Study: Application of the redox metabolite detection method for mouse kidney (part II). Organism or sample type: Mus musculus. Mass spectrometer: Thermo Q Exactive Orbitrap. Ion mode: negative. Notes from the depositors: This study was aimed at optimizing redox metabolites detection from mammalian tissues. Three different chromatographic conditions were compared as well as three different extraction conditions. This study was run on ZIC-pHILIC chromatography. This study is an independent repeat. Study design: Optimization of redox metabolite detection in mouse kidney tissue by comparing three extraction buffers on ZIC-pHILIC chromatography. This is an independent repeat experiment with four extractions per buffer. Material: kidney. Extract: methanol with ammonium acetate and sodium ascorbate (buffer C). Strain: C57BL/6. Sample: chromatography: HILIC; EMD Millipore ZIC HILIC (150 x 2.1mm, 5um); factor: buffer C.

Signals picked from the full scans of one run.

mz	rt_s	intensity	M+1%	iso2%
630.144	539	3.5e5	-	-
300.085	539	3.4e5	-	-
538.083	539	3.2e5	-	-
352.083	539	2.9e5	-	-
227.202	539	2.8e5	-	-
447.139	540	9.1e4	-	-
688.218	540	7.5e4	-	-
95.980	540	5.9e5	-	-
575.200	540	4.2e5	-	-
230.067	540	3.0e5	-	-
432.159	542	1.1e5	-	-
230.020	542	6.3e5	-	-
302.136	542	4.4e5	-	-
346.078	542	3.3e5	-	-
419.044	542	3.1e5	-	-
514.203	542	3.1e5	-	-
321.104	542	2.5e5	-	-
575.145	543	8.0e4	-	-
638.216	543	5.7e5	-	-
368.038	543	5.1e5	-	-
278.998	543	4.2e5	-	-
292.072	543	4.1e5	-	-
431.120	543	3.7e5	-	-
265.020	543	3.5e5	-	-
544.070	545	3.9e5	-	-
559.142	545	3.4e5	-	-
682.161	546	6.4e5	20	-
728.177	546	6.2e5	-	-
349.042	546	4.0e5	-	-
300.054	547	9.9e4	-	-
121.030	548	7.0e5	-	-
596.086	548	5.2e5	8	-
230.067	548	5.1e5	-	-
402.165	548	4.5e5	-	-
250.020	548	3.4e5	-	-
250.068	548	3.0e5	-	-
300.022	549	1.5e5	-	-
316.035	549	5.9e5	-	-
631.142	549	5.8e5	12	9
283.264	549	3.9e5	-	-
